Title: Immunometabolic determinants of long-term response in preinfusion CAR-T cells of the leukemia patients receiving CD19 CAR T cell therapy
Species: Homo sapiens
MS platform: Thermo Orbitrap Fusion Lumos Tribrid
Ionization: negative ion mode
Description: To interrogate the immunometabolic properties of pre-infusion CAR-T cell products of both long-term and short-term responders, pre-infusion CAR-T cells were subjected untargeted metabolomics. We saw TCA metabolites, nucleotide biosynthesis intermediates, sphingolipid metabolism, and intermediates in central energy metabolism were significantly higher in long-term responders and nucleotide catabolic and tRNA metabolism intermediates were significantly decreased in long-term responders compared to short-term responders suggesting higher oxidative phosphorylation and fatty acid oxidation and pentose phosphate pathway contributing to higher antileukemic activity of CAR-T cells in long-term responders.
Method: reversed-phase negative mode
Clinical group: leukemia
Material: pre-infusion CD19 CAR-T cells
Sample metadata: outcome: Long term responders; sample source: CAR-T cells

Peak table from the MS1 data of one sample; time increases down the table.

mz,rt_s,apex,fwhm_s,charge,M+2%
471.0089,489,2.9e5,43,-,-
432.9929,489,2.9e5,43,-,-
413.0241,489,2.3e5,59,-,-
495.0089,489,2.2e5,58,-,-
286.9937,489,2.2e5,55,-,-
441.0182,489,2.1e5,57,-,-
400.9866,489,1.9e5,46,-,-
507.0277,489,1.9e5,58,-,-
567.0284,489,1.7e5,48,-,-
463.0402,489,1.7e5,41,-,-
445.0315,489,1.6e5,109,-,-
465.0556,489,1.3e5,51,-,-
301.1664,489,1.3e5,5,-,-
571.0411,489,1.2e5,44,-,-
525.0564,489,1.0e5,46,-,-
459.0473,489,9.2e4,85,-,-
404.9808,489,8.5e4,8,-,-
438.0270,489,6.7e4,7,-,-
185.0034,489,6.5e4,3,-,-
571.0223,489,6.4e4,3,-,-
425.0054,490,2.4e5,49,-,-
481.0304,490,2.4e5,43,-,-
369.0167,490,1.9e5,46,-,-
416.9813,490,8.6e4,19,-,-
230.9873,490,6.9e4,6,-,-
399.0080,491,3.3e5,68,-,-
452.9990,491,3.0e5,45,-,-
453.0185,491,2.9e5,69,-,-
449.0240,491,2.8e5,53,-,-
429.0178,491,2.6e5,53,-,-
311.1868,491,2.3e5,2,-,-
491.0344,491,1.8e5,47,-,-
515.0523,491,1.6e5,45,-,-
505.0312,491,1.5e5,52,-,-
499.0410,491,1.5e5,50,-,-
441.0371,491,1.5e5,55,-,-
128.0356,491,1.4e5,271,-,-
407.0332,491,1.3e5,59,-,-
380.9804,491,1.1e5,43,-,-
437.0421,491,1.0e5,9,-,-
134.8949,491,8.3e4,25,-,-
435.0453,491,7.6e4,32,-,-
535.0410,491,7.6e4,6,-,-
419.0142,491,2.8e5,48,-,-
473.0244,491,1.9e5,48,-,-
356.9799,491,1.9e5,9,-,-
352.9862,491,1.7e5,61,-,-
393.0175,492,2.3e5,61,-,-
516.9939,492,8.7e4,11,-,-
539.0346,492,1.4e5,59,-,-
340.9855,493,2.2e5,37,-,-
433.0298,493,1.8e5,42,-,-
320.9792,493,1.3e5,15,-,-
464.3156,493,7.6e4,9,-,-
344.9799,493,7.0e4,3,-,-
380.9990,493,2.7e5,59,-,-
360.9927,493,2.1e5,45,-,-
583.0216,493,1.1e5,11,-,-
475.0591,493,7.1e4,7,-,-
130.9929,493,7.1e4,3,-,-
381.0171,494,2.7e5,52,-,-
467.0342,494,2.1e5,51,-,-
473.0433,494,1.1e5,64,-,-
808.3128,495,2.5e5,9,-,-
655.1496,495,3.1e5,3,-,-
461.0440,495,1.5e5,46,-,-
477.0553,495,9.4e4,31,-,-
463.0220,496,2.3e5,79,-,-
448.9873,496,1.4e5,30,-,-
609.0391,496,9.9e4,7,-,-
603.0488,496,7.7e4,5,-,-
191.1081,496,2.3e5,61,-,-
456.9931,496,2.0e5,57,-,-
332.9787,496,9.3e4,14,-,-
483.0090,497,3.1e5,94,-,-
431.0151,497,3.0e5,73,-,-
485.0250,497,2.6e5,59,-,-
435.0276,497,2.6e5,54,-,-
396.9923,497,2.5e5,57,-,-
384.9929,497,2.3e5,51,-,-
395.0328,497,1.4e5,49,-,-
589.0317,497,1.4e5,54,-,-
402.9839,497,1.1e5,71,-,-
428.9810,497,9.5e4,25,-,-
748.5704,497,9.2e4,5,-,-
116.9960,497,8.8e4,6,-,-
852.5768,497,8.6e4,8,-,-
557.0440,497,8.1e4,10,-,-
245.0044,497,7.6e4,7,-,-
851.5659,497,7.5e4,4,-,-
528.9930,497,6.9e4,6,-,-
479.0343,497,2.4e5,55,-,-
460.9867,497,1.1e5,48,-,-
505.0503,497,8.7e4,24,-,-
215.1661,497,7.5e4,4,-,-
425.0421,497,7.2e4,11,-,-
416.9993,498,3.1e5,60,-,-
430.9961,498,2.7e5,58,-,-
404.9990,498,2.4e5,47,-,-
444.9930,498,2.4e5,43,-,-
461.0246,498,2.3e5,54,-,-
493.0306,498,1.8e5,50,-,-
483.0276,498,1.7e5,46,-,-
518.9898,498,8.2e4,10,-,-
423.0448,498,7.7e4,8,-,-
541.0509,498,7.2e4,4,-,-
202.1089,498,3.1e5,12,-,-
464.9991,498,2.6e5,47,-,-
493.0119,498,2.4e5,58,-,-
476.9992,498,2.1e5,47,-,-
495.0286,498,1.9e5,83,-,-
553.0125,498,1.8e5,37,-,-
559.0217,498,1.6e5,50,-,-
497.0432,498,1.0e5,11,-,-
549.0002,498,9.2e4,12,-,-
405.0358,498,8.0e4,3,-,-
509.0434,499,1.1e5,47,-,-
404.9807,499,8.4e4,16,-,-
451.0026,500,3.3e5,64,-,-
408.9925,500,3.0e5,50,-,-
418.9965,500,2.9e5,77,-,-
437.0050,500,2.8e5,46,-,-
428.9990,500,2.7e5,61,-,-
178.2914,500,2.6e5,4,-,-
376.9861,500,2.5e5,32,-,-
488.9993,500,2.4e5,55,-,-
497.0056,500,2.2e5,51,-,-
511.0407,500,1.9e5,58,-,-
557.0250,500,1.4e5,43,-,-
537.0376,500,1.2e5,18,-,-
325.1848,500,1.1e5,87,-,-
487.0405,500,1.0e5,47,-,-
206.9872,500,9.9e4,11,-,-
553.0509,500,7.9e4,13,-,-
530.9903,500,6.6e4,6,-,-
467.0145,500,3.1e5,56,-,-
443.0149,500,2.9e5,60,-,-
457.0117,500,2.6e5,45,-,-
479.0151,500,2.5e5,55,-,-
517.0116,500,2.3e5,39,-,-
525.0185,500,2.2e5,55,-,-
509.0054,500,2.1e5,46,-,-
442.9962,500,2.0e5,54,-,-
471.0272,500,2.0e5,38,-,-
521.0245,500,1.8e5,34,-,-
561.0375,500,1.7e5,55,-,-
808.2856,500,1.7e5,3,-,-
480.9931,500,1.7e5,50,-,-
512.9991,500,1.6e5,57,-,-
453.0367,500,1.5e5,38,-,-
475.0398,500,1.3e5,53,-,-
450.9833,500,1.2e5,45,-,-
563.0537,500,1.1e5,26,-,-
299.2235,500,1.1e5,2,-,-
286.9767,500,7.4e4,4,-,-
527.0151,501,2.6e5,47,-,-
463.0027,501,2.4e5,60,-,-
491.0151,501,2.3e5,45,-,-
499.0212,501,2.2e5,47,-,-
459.0090,501,2.2e5,57,-,-
427.0212,501,2.2e5,59,-,-
459.0277,501,2.0e5,52,-,-
412.9868,501,1.8e5,40,-,-
549.0381,501,1.4e5,46,-,-
525.0373,501,1.4e5,50,-,-
607.0223,501,1.2e5,22,-,-
192.9903,501,9.8e4,5,-,-
485.0430,501,9.7e4,23,-,-
555.0470,501,9.5e4,26,-,-
411.0082,501,3.1e5,64,-,-
451.0208,501,2.3e5,45,-,-
503.0344,501,1.4e5,36,-,-
559.0415,501,1.1e5,79,-,-
313.2394,501,7.8e4,3,-,-
420.9930,502,2.2e5,43,-,-
146.9237,502,1.3e5,78,-,-
209.0032,502,9.2e4,10,-,-
248.9606,502,8.9e4,7,-,-
231.9320,502,2.7e5,50,-,-
485.0053,502,2.6e5,47,-,-
503.0155,502,2.4e5,60,-,-
187.9423,502,1.1e5,23,-,-
560.9986,502,6.7e4,4,-,-
328.9046,502,6.7e4,14,-,-
201.3519,503,3.2e5,4,-,-
808.3128,503,3.0e5,4,-,-
285.2076,503,2.8e5,3,-,-
501.0367,503,2.6e5,63,-,-
529.0312,503,2.6e5,63,-,-
513.0366,503,2.0e5,40,-,-
611.0349,503,1.7e5,47,-,-
201.0731,503,1.4e5,5,-,-
414.9840,503,1.4e5,53,-,-
605.0253,503,1.2e5,10,-,-
344.9800,503,1.1e5,9,-,-
571.0019,503,1.1e5,39,-,-
591.0083,503,1.0e5,7,-,-
339.0256,503,8.5e4,5,-,-
449.0058,504,2.9e5,74,-,-
497.0250,504,2.5e5,71,-,-
